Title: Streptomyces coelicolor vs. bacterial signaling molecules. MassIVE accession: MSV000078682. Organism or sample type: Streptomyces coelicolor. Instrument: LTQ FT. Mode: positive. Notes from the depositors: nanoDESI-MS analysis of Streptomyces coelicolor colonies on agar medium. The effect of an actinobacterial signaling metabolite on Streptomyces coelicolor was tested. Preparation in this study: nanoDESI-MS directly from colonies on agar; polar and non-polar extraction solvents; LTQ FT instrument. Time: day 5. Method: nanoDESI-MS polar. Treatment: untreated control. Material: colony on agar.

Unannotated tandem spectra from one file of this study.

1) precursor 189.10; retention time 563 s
145.89  100
146.89  10
143.96  10
169.91  6
170.93  6
141.96  3
159.93  2
142.99  2
128.89  2
160.92  2
171.96  2
123.85  2
144.95  1
158.87  1

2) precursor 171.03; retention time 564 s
143.02  100
128.86  50
142.01  47
111.99  38
153.01  19
153.89  18
152.01  16
125.97  15
140.80  11
124.98  11
127.89  9
114.97  7
140.05  6
110.87  6

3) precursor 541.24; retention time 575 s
522.12  100
523.17  88
524.21  33
531.76  32
480.02  27
525.56  23
531.18  23
496.08  21
518.86  20
509.97  18
425.17  17
505.10  17
450.03  16
511.00  15

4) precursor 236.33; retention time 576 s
165.95  100
207.03  64
162.00  50
109.92  43
216.95  27
189.97  21
218.01  14
137.95  12
167.05  11
208.04  10
191.04  8
69.84  7
162.96  5
209.04  5

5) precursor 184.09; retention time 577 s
165.90  100
154.95  76
108.86  65
166.91  53
164.92  51
142.85  41
153.87  37
136.96  34
98.87  30
174.49  28
137.96  19
66.77  19
155.95  19
141.85  18

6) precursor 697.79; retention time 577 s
679.14  100
678.23  69
680.15  58
652.23  48
681.17  40
550.13  32
653.32  26
682.18  20
636.13  18
636.98  16
551.28  16
632.03  15
675.68  15
683.06  14

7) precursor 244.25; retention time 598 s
227.05  100
226.01  60
225.03  36
217.05  35
147.10  18
198.03  16
216.08  15
181.08  13
119.89  13
215.14  12
228.13  10
176.04  8
185.02  7
201.09  6

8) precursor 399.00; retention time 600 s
382.30  100
381.20  100
380.23  84
250.08  60
331.05  36
298.12  27
352.91  25
296.21  22
299.04  18
308.97  14
354.15  14
389.67  13
284.22  13
330.10  13

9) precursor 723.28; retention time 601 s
704.20  100
654.79  99
704.99  45
466.34  36
676.91  27
672.60  24
690.07  15
673.17  14
713.41  12
684.40  11
401.13  10
705.77  10
656.05  10
679.23  9

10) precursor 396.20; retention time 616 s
380.21  100
238.98  26
253.09  17
379.18  14
238.04  14
378.19  13
381.21  13
240.02  12
252.05  9
363.25  9
254.07  9
161.05  5
377.11  4
368.21  4

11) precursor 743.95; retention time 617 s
425.23  100
625.37  92
319.21  88
543.35  71
401.18  61
725.30  10
283.12  7
519.24  6
544.55  6
726.12  4
402.40  4
320.26  3
343.32  3
424.29  3

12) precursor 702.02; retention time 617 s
319.24  100
383.15  89
583.26  86
401.23  61
501.37  56
201.01  22
584.28  19
384.23  18
320.28  16
502.35  14
402.32  12
683.25  9
582.32  8
684.20  7

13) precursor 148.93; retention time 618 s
129.84  100
130.89  26
101.89  15
120.92  4
119.89  3
107.84  2
131.89  1

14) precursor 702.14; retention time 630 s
319.20  100
583.30  87
383.23  86
501.36  64
401.18  55
201.08  25
584.32  21
384.23  18
320.21  15
502.32  14
582.42  13
402.19  13
382.30  9
500.40  7

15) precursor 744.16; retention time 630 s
319.20  100
425.21  98
625.32  89
543.37  67
401.24  59
426.34  25
626.35  21
544.39  15
320.21  11
519.31  11
402.20  9
343.25  4
283.23  3
725.32  3

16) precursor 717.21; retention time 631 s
597.26  100
319.18  89
397.30  68
515.34  66
401.14  44
598.27  24
398.23  18
516.28  16
320.23  12
402.27  9
519.35  5
599.30  4
396.79  4
283.13  3

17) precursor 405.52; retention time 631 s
391.26  100
374.21  43
252.12  32
174.99  27
378.32  23
309.15  21
389.34  20
386.15  19
239.18  19
244.15  19
238.13  18
388.26  18
387.11  14
292.19  13

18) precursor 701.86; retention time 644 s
319.19  100
583.30  94
383.21  85
501.32  77
401.17  67
582.37  27
201.05  21
683.29  19
382.30  17
500.40  15
478.92  14
385.34  12
303.22  12
381.24  11

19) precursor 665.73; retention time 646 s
647.15  100
523.20  82
605.25  80
552.14  43
619.26  42
648.19  41
646.18  30
590.28  28
620.24  27
567.23  26
550.29  23
538.18  21
606.33  20
423.15  15

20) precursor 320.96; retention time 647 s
302.97  100
302.10  52
261.08  32
190.96  21
245.91  19
158.86  13
201.17  12
304.14  11
293.12  9
277.17  8
262.05  8
292.26  8
229.10  7
219.18  7

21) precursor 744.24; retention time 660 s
319.21  100
425.27  94
625.34  88
543.40  65
401.20  58
626.37  20
426.29  19
544.38  18
402.19  11
320.29  10
519.46  6
725.46  5
343.39  3
283.11  3

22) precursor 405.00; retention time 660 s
386.11  100
387.11  55
212.82  48
344.05  25
214.00  20
360.28  19
229.96  16
391.21  16
395.32  16
245.95  16
388.13  15
289.16  15
394.65  14
236.07  12

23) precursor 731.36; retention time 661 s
612.34  100
319.17  66
530.43  59
412.26  59
320.20  42
411.21  41
401.16  30
402.21  28
529.40  26
611.37  21
712.19  6
531.40  5
284.24  3
713.18  3

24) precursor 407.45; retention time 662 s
376.24  100
391.24  93
393.23  90
390.21  60
252.04  50
238.04  42
389.18  33
174.94  33
388.14  31
309.16  29
240.00  27
239.03  27
374.20  25
392.22  23

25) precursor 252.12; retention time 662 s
237.94  100
224.13  53
236.97  46
143.95  15
135.03  12
225.16  11
235.93  10
235.15  9
156.96  7
91.88  5
234.16  5
208.20  5
223.14  5
207.14  5

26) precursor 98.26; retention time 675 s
55.79  100
67.78  73
56.70  17
69.80  13
68.82  12
54.80  6
80.88  2
79.88  2
82.91  1

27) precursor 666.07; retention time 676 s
523.19  100
605.29  82
647.24  79
619.24  43
648.20  35
590.25  26
493.13  24
538.17  22
550.33  21
606.30  21
620.28  21
524.21  19
520.14  17
567.20  16

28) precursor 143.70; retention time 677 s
96.83  100
100.85  29
97.83  13
101.85  5
124.97  5
115.97  3
117.01  2
126.01  2
114.98  1
112.91  1
83.89  1

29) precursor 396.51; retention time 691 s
380.26  100
239.06  23
253.12  16
379.30  13
381.25  13
240.03  12
378.23  12
238.00  11
254.10  8
363.20  8
252.05  7
160.96  5
233.19  4
337.20  4

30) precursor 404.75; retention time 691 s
386.11  100
214.01  27
394.86  26
387.18  24
360.18  12
344.03  8
276.14  8
289.15  7
381.77  7
344.91  6
376.31  5
368.13  5
288.28  5
369.32  4

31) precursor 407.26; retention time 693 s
376.25  100
266.12  47
393.32  26
390.23  23
389.06  20
248.20  20
240.03  19
388.23  17
391.25  17
360.42  16
361.23  10
378.05  10
161.03  7
392.27  7

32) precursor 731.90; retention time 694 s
684.81  100
662.81  54
612.31  54
712.42  45
594.78  42
530.46  37
319.22  27
663.87  26
713.59  25
411.38  24
713.09  23
412.41  22
401.32  16
685.61  15

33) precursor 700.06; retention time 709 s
319.18  100
381.22  99
303.24  98
385.26  94
581.41  79
499.38  66
401.18  49
383.17  44
501.37  39
580.84  31
201.01  30
583.27  27
382.22  26
515.30  24

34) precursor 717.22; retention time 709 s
597.28  100
319.17  78
515.36  70
397.23  68
401.18  42
699.20  9
698.14  7
598.41  7
516.35  6
697.37  5
519.27  4
495.01  4
398.26  4
673.34  3

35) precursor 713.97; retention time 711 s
319.11  100
515.35  74
303.13  72
597.41  69
595.36  63
397.16  59
395.17  56
401.18  53
513.37  38
385.14  36
668.25  35
694.33  33
566.16  28
695.48  28

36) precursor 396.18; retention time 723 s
380.20  100
239.06  25
253.05  16
378.22  15
381.24  14
238.03  13
240.03  12
379.23  12
363.31  10
254.05  9
252.07  8
160.93  6
377.13  5
233.28  4

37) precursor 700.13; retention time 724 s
385.24  100
303.20  99
581.31  90
381.19  90
319.21  59
499.34  51
401.21  27
582.36  23
382.29  23
201.05  20
501.33  19
386.20  18
383.20  18
515.40  18

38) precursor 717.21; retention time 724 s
597.29  100
319.21  98
397.22  77
515.32  65
401.20  50
598.25  25
398.23  19
516.29  19
320.17  16
402.15  10
519.28  6
399.18  4
599.27  3
283.15  3

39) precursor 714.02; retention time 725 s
395.25  100
595.31  87
385.22  74
303.19  67
319.23  65
513.36  63
695.17  31
401.16  30
596.36  21
668.30  20
386.33  19
396.22  18
594.27  15
514.37  14

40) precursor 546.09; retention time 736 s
527.05  100
528.03  72
529.07  52
398.99  20
400.08  12
501.28  11
530.23  11
377.23  9
450.06  8
511.17  8
398.04  7
514.95  6
416.11  6
401.09  6

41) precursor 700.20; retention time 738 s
385.26  100
319.20  98
381.21  79
303.22  78
383.22  72
581.41  70
401.19  65
583.29  58
499.41  52
501.35  46
201.06  23
515.35  21
382.22  20
582.40  19

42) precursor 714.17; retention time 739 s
319.13  100
397.26  74
401.14  66
597.32  61
515.35  57
595.32  49
395.25  42
385.25  36
303.20  32
513.37  26
596.39  13
396.32  12
695.26  11
696.20  11

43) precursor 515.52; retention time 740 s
397.24  100
315.19  47
201.11  26
396.18  10
315.86  5
164.98  4
314.24  3
496.54  3
395.47  2
497.55  2
313.43  2
329.43  1
319.19  1
182.97  1

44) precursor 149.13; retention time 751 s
129.82  100
130.91  27
101.85  20
120.90  3
131.88  3
119.91  2
107.97  2
102.89  1

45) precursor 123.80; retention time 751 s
94.87  100
81.79  89
82.80  30
95.85  18
99.91  13
105.84  11
100.74  10
80.87  9
106.93  3
93.97  2
57.00  1
107.87  1
80.01  1
66.96  1

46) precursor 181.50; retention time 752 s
164.95  100
118.89  70
139.87  35
135.89  28
152.92  19
153.97  18
124.85  17
163.96  12
162.96  11
136.87  11
137.84  7
69.90  5
119.92  4
112.01  4

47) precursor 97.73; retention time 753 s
55.74  100
67.78  75
69.81  13
56.70  13
68.79  11
54.82  5
79.84  2
80.84  1

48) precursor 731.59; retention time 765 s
714.16  100
713.16  71
612.39  60
412.36  58
319.19  58
530.43  56
613.29  47
320.22  45
402.18  43
401.21  41
411.21  39
413.26  35
531.41  31
715.15  30

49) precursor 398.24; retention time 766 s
380.13  100
379.13  89
382.19  81
206.90  42
369.27  37
381.14  35
201.14  18
353.22  17
250.99  11
241.02  10
352.25  9
254.09  9
354.18  8
255.13  7

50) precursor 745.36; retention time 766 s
626.30  100
319.17  75
544.45  67
426.25  66
425.21  46
320.16  45
401.16  44
402.20  42
543.42  28
726.16  27
625.25  26
727.11  21
627.32  11
617.40  9

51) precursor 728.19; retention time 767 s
609.35  100
385.16  94
303.16  81
409.19  67
709.44  53
527.37  51
319.18  49
710.17  23
543.36  22
401.20  19
267.04  16
683.41  10
526.46  9
529.54  9

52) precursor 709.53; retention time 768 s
692.32  100
693.03  76
582.28  55
675.28  34
645.20  32
609.35  31
691.29  24
638.35  22
580.22  21
624.18  20
250.23  20
674.09  19
661.22  18
554.42  18

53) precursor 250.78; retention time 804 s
233.02  100
232.17  74
190.96  46
223.07  38
222.02  37
135.99  36
189.96  35
96.95  26
234.06  24
207.09  19
209.04  11
204.13  10
153.05  10
215.14  9

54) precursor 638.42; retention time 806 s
301.09  100
619.29  23
620.38  17
360.24  16
621.38  16
311.32  6
283.34  5
410.34  5
593.14  4
422.41  4
491.20  4
591.23  3
377.21  3
607.46  3

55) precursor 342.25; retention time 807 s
325.03  100
324.16  98
323.09  85
256.95  77
216.94  51
333.08  40
326.11  38
162.04  31
311.24  28
306.30  24
299.06  23
297.13  22
332.18  21
280.96  19

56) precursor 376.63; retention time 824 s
359.06  100
358.09  87
260.93  81
229.92  60
357.15  56
367.89  43
320.11  30
360.13  28
306.18  24
334.17  22
331.15  21
367.12  18
319.15  16
366.28  16

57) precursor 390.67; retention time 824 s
377.25  100
295.10  49
360.17  49
252.14  42
174.99  39
238.01  27
372.05  24
239.05  19
253.13  18
375.25  16
281.09  16
230.12  14
306.13  14
373.12  14

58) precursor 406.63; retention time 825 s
391.20  100
378.25  60
374.21  56
389.23  52
388.16  46
387.24  28
252.14  28
292.14  25
309.21  24
375.26  18
346.19  17
253.15  16
175.06  15
308.18  15

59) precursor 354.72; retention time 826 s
336.06  100
337.02  51
264.13  14
174.00  11
326.09  10
310.19  9
263.60  9
272.86  8
309.15  7
344.97  6
338.13  6
294.11  6
225.05  6
192.06  6

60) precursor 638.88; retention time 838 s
620.02  100
621.14  61
619.15  38
622.13  32
391.24  26
595.17  22
577.98  18
593.54  18
594.29  17
596.19  14
262.09  14
373.27  13
576.40  12
592.74  12
